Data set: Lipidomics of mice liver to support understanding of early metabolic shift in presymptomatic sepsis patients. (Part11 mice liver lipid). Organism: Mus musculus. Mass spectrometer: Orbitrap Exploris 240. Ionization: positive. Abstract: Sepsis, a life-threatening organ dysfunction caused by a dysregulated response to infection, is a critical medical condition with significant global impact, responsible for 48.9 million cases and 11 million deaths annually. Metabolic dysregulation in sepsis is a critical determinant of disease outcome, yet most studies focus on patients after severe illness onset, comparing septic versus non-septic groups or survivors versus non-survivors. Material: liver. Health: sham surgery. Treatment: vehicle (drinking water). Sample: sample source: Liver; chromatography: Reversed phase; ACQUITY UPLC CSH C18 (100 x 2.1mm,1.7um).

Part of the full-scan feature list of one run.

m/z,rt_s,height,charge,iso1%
375.095,120,1.6e6,1,41
225.061,120,6.6e5,-,-
581.188,120,5.1e5,-,-
227.022,120,4.3e5,-,-
503.107,120,3.8e5,-,-
268.978,120,3.6e5,-,-
297.082,120,1.6e6,-,-
203.086,120,1.6e6,-,-
315.093,120,1.5e6,-,-
299.062,120,1.4e6,-,-
225.043,120,1.2e6,-,-
281.053,120,8.1e5,-,-
626.215,120,5.7e5,-,-
227.452,120,4.6e5,-,-
464.314,120,4.5e5,-,-
566.276,120,4.1e5,-,-
267.000,120,3.8e5,-,-
598.188,120,3.7e5,-,-
288.922,120,3.5e5,-,-
504.306,121,8.1e5,-,-
224.063,121,5.6e5,-,-
248.059,121,4.4e5,-,-
227.449,121,3.1e5,-,-
316.093,121,2.0e5,-,-
523.324,122,6.6e5,-,-
518.369,122,1.2e6,1,37
574.432,122,8.8e5,-,-
546.400,122,7.7e5,1,31
496.421,122,2.5e5,-,-
415.236,123,1.9e5,-,-
270.316,123,1.8e5,-,-
285.221,124,6.5e5,-,-
267.211,124,2.2e5,-,-
508.340,125,1.9e5,-,-
389.397,125,1.8e5,-,-
729.625,128,3.3e5,1,28
567.177,129,3.3e5,1,29
496.340,129,2.5e5,1,31
473.195,129,2.4e5,-,-
505.206,129,1.6e5,-,-
713.512,129,1.3e6,1,37
685.520,129,1.1e6,1,30
483.226,129,1.0e6,1,27
735.485,129,9.5e5,1,38
797.475,129,8.2e5,1,49
515.396,129,7.8e5,2,49
683.544,129,6.8e5,1,45
399.259,129,5.3e5,1,26
371.240,129,5.1e5,1,20
769.472,129,4.7e5,1,49
762.504,129,4.4e5,1,31
729.536,129,4.2e5,1,66
791.453,129,3.5e5,1,43
236.168,129,2.8e5,-,-
819.458,129,2.6e5,1,54
669.547,129,2.5e5,1,38
729.485,129,1.9e5,1,46
813.500,129,1.9e5,1,44
704.584,129,1.8e5,1,36
865.444,129,1.7e5,1,54
804.489,129,1.5e5,-,-
726.471,129,1.5e5,-,-
313.274,130,1.5e6,1,24
331.284,130,1.0e6,1,20
499.189,130,7.0e5,1,23
714.473,130,5.2e5,1,41
690.473,130,4.8e5,1,45
706.507,130,4.8e5,-,-
401.247,130,4.5e5,1,27
369.240,130,3.8e5,1,26
815.476,130,3.3e5,1,37
875.472,130,3.2e5,1,45
712.590,130,3.0e5,-,-
545.195,130,3.0e5,1,25
712.515,130,2.4e5,-,-
538.387,130,2.4e5,-,-
700.457,130,2.4e5,1,50
651.539,130,2.1e5,1,63
447.100,130,1.9e5,-,-
801.433,130,1.9e5,1,50
331.248,130,1.8e5,-,-
551.214,130,1.8e5,-,-
515.161,130,1.7e5,-,-
748.994,130,1.6e5,2,103
654.332,130,1.5e5,-,-
437.219,131,2.6e5,1,35
798.426,131,2.1e5,1,76
425.222,131,2.0e5,-,-
203.081,131,1.5e5,-,-
467.199,131,1.8e5,-,-
350.254,131,1.7e5,-,-
728.622,132,6.3e5,-,-
713.611,132,6.1e5,-,-
741.640,132,4.6e5,-,-
727.599,132,1.7e5,-,-
614.143,132,1.5e5,-,-
431.384,133,3.5e5,1,32
228.196,133,2.1e5,-,-
459.416,133,2.0e5,-,-
448.185,133,1.9e5,1,28
355.070,134,6.0e5,1,33
476.217,134,3.0e5,1,37
617.399,135,3.5e5,1,44
219.174,135,2.2e5,-,-
540.124,136,3.5e5,1,44
690.141,136,1.6e5,1,64
523.097,137,2.4e5,1,54
568.156,137,1.6e5,1,53
538.387,138,5.4e5,1,30
725.278,139,3.6e5,1,56
424.415,141,5.5e5,1,31
519.139,141,2.6e5,1,43
463.131,141,1.5e5,1,39
587.389,142,2.4e5,1,40
371.240,143,1.9e5,1,21
466.426,143,1.5e5,1,39
387.182,143,1.5e5,-,-
517.140,143,1.4e5,1,28
643.414,144,6.0e5,1,44
232.928,144,1.8e5,-,-
429.089,145,6.1e5,1,43
447.100,145,2.6e5,1,34
431.384,145,1.6e5,1,31
582.208,145,4.8e5,1,47
459.416,145,1.6e5,1,30
559.132,145,1.6e5,1,50
484.436,147,2.2e5,1,32
601.404,149,1.7e5,1,46
421.195,151,2.2e5,1,31
547.403,155,3.6e5,1,48
519.371,155,2.1e5,1,40
474.313,155,2.0e5,1,34
469.081,156,4.3e5,1,38
447.100,156,4.0e5,1,37
429.089,156,2.4e5,-,-
464.126,156,2.2e5,1,41
627.419,158,1.0e6,1,41
410.399,158,5.6e5,1,30
328.321,160,1.8e5,1,25
530.376,163,2.8e5,1,32
457.287,163,1.8e5,1,28
552.403,167,4.3e5,1,29
421.195,167,1.6e5,1,24
455.334,168,1.6e5,1,26
415.342,168,1.5e5,1,23
343.263,169,2.5e5,1,23
350.892,172,2.3e5,-,-
295.300,172,1.8e5,1,15
642.210,174,1.3e6,-,-
282.905,174,3.7e5,-,-
684.257,174,1.4e6,-,-
241.074,174,1.4e6,-,-
299.062,174,8.6e5,-,-
248.059,174,4.2e5,-,-
285.010,174,3.6e5,-,-
207.033,174,3.5e5,-,-
225.043,175,1.3e6,-,-
685.258,175,1.2e6,1,59
297.083,175,8.6e5,-,-
655.206,175,8.3e5,-,-
429.089,175,8.0e5,-,-
227.451,175,6.5e5,-,-
526.432,175,6.1e5,-,-
214.918,175,5.1e5,-,-
227.022,175,4.6e5,-,-
643.211,176,9.6e5,-,-
644.208,176,7.8e5,-,-
443.268,180,4.2e5,1,22
288.922,180,2.3e5,-,-
747.593,180,5.4e5,1,43
770.668,180,2.3e5,-,-
763.566,180,1.9e5,-,-
588.418,181,5.6e5,1,34
515.329,181,5.1e5,1,34
371.240,181,3.8e5,1,23
560.386,182,1.7e5,1,45
614.141,182,3.1e5,1,50
319.263,186,4.1e5,1,28
274.274,186,2.0e5,-,-
501.227,187,2.8e5,-,-
465.250,187,2.2e5,-,-
573.226,187,1.7e5,-,-
613.444,187,1.7e5,1,56
533.238,187,1.6e5,-,-
284.295,187,1.5e5,-,-
746.595,188,1.5e6,-,-
511.257,188,1.2e6,1,25
427.291,188,3.8e5,1,34
527.220,188,3.8e5,-,-
762.570,188,3.6e5,-,-
236.168,188,3.0e5,-,-
512.416,188,2.9e5,1,27
847.515,188,2.8e5,-,-
591.462,188,2.7e5,1,48
654.331,188,2.2e5,1,40
931.535,188,2.2e5,1,55
242.121,188,1.9e5,-,-
370.368,188,1.9e5,-,-
350.254,188,1.9e5,-,-
424.363,188,1.7e5,-,-
